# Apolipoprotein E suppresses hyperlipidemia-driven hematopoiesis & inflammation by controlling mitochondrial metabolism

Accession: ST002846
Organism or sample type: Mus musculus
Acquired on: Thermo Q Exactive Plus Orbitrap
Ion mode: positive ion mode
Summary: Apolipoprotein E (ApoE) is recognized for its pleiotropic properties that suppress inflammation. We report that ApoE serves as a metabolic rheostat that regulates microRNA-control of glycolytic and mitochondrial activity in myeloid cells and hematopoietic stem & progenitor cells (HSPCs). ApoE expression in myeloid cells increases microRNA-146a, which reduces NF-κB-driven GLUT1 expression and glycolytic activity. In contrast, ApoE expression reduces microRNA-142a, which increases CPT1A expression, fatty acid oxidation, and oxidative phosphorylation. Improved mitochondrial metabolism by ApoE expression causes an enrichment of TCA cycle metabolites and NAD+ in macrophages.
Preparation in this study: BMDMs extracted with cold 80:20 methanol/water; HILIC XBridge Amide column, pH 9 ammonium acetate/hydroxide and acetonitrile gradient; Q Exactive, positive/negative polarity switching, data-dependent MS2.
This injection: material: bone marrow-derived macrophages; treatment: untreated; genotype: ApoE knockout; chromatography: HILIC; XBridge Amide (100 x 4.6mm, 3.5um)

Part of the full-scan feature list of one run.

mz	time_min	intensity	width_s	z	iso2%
150.053	8.06	3.7e5	10	-	-
281.089	8.06	3.6e5	12	-	-
182.102	8.06	2.7e5	10	-	-
155.118	8.06	2.5e5	15	-	-
331.060	8.06	2.2e5	12	-	-
334.222	8.06	2.0e5	12	-	-
224.088	8.06	1.9e5	22	-	-
304.061	8.06	1.8e5	12	-	-
359.124	8.06	1.7e5	12	-	-
138.066	8.06	1.6e5	9	-	-
165.076	8.06	1.6e5	10	-	-
82.945	8.06	1.3e5	45	-	-
100.112	8.06	1.2e5	24	-	-
424.153	8.06	1.2e5	10	-	-
211.273	8.06	1.1e5	14	-	-
226.047	8.06	9.8e4	15	-	-
315.086	8.06	9.7e4	8	-	-
175.001	8.06	8.5e4	17	-	-
116.107	8.06	7.6e4	30	-	-
129.139	8.06	7.5e4	12	-	-
130.097	8.06	7.5e4	14	-	-
446.134	8.06	7.5e4	7	-	-
222.005	8.09	8.4e5	42	1	-
104.053	8.09	7.5e5	13	-	-
101.071	8.09	5.3e5	50	-	-
225.072	8.09	4.4e5	22	-	-
200.996	8.09	4.0e5	20	-	-
80.948	8.09	3.6e5	47	-	-
98.919	8.09	3.6e5	29	-	-
151.058	8.09	3.4e5	13	-	-
102.055	8.09	3.1e5	54	-	-
131.118	8.09	2.2e5	25	-	-
202.180	8.09	2.2e5	57	-	-
184.037	8.09	2.1e5	7	-	-
232.049	8.09	2.1e5	12	-	-
355.197	8.09	1.8e5	7	-	-
151.055	8.09	1.5e5	13	-	-
254.030	8.09	1.4e5	7	-	-
158.165	8.09	1.4e5	17	-	-
289.052	8.09	1.4e5	10	-	-
444.125	8.09	1.3e5	10	-	-
208.075	8.09	1.2e5	44	-	-
260.044	8.09	1.1e5	22	-	-
248.026	8.09	1.0e5	8	-	-
158.154	8.09	1.0e5	42	-	-
191.085	8.09	9.5e4	10	-	-
137.948	8.09	8.5e4	29	-	-
185.059	8.09	8.3e4	15	-	-
323.039	8.09	7.9e4	7	-	-
190.143	8.09	7.4e4	18	-	-
211.012	8.09	7.3e4	10	-	-
116.891	8.09	6.7e4	12	-	-
247.166	8.12	7.0e5	47	1	-
258.170	8.12	4.5e5	8	-	-
207.159	8.12	4.5e5	165	-	-
114.893	8.12	4.2e5	20	-	-
150.052	8.12	4.0e5	17	-	-
118.080	8.12	3.5e5	15	-	-
150.063	8.12	3.3e5	12	-	-
166.051	8.12	2.7e5	25	-	-
278.955	8.12	2.0e5	20	-	-
206.027	8.12	1.9e5	32	-	-
150.050	8.12	1.8e5	12	-	-
240.065	8.12	1.4e5	49	-	-
113.107	8.12	1.3e5	30	-	-
225.970	8.12	1.2e5	12	-	-
180.978	8.12	1.2e5	24	-	-
150.069	8.12	1.2e5	8	-	-
118.071	8.12	1.1e5	20	-	-
150.112	8.12	1.0e5	20	-	-
165.013	8.12	1.0e5	10	-	-
240.027	8.12	1.0e5	19	-	-
294.929	8.12	9.5e4	17	-	-
218.033	8.12	8.5e4	15	-	-
124.024	8.12	8.1e4	45	-	-
265.999	8.12	7.0e4	8	-	-
239.977	8.12	5.9e4	7	-	-
194.117	8.14	7.6e5	22	-	-
146.019	8.14	5.0e5	42	-	-
194.022	8.14	4.2e5	12	-	-
162.112	8.14	4.1e5	17	-	-
209.996	8.14	3.9e5	12	-	-
118.039	8.14	1.5e5	19	-	-
121.974	8.14	1.4e5	45	-	-
162.076	8.14	1.2e5	15	-	-
262.981	8.14	1.2e5	20	-	-
320.206	8.14	1.1e5	8	-	-
170.854	8.14	1.1e5	24	-	-
180.987	8.14	1.0e5	13	-	-
341.181	8.14	9.4e4	8	-	-
247.004	8.14	8.9e4	20	-	-
262.978	8.14	8.5e4	19	-	-
311.034	8.14	8.2e4	10	-	-
161.993	8.14	8.0e4	25	-	-
217.104	8.14	6.8e4	17	-	-
246.784	8.14	6.1e4	15	-	-
118.082	8.17	9.1e5	12	-	-
123.055	8.17	4.1e5	81	-	-
440.148	8.17	3.8e5	13	1	-
402.211	8.17	3.0e5	10	-	-
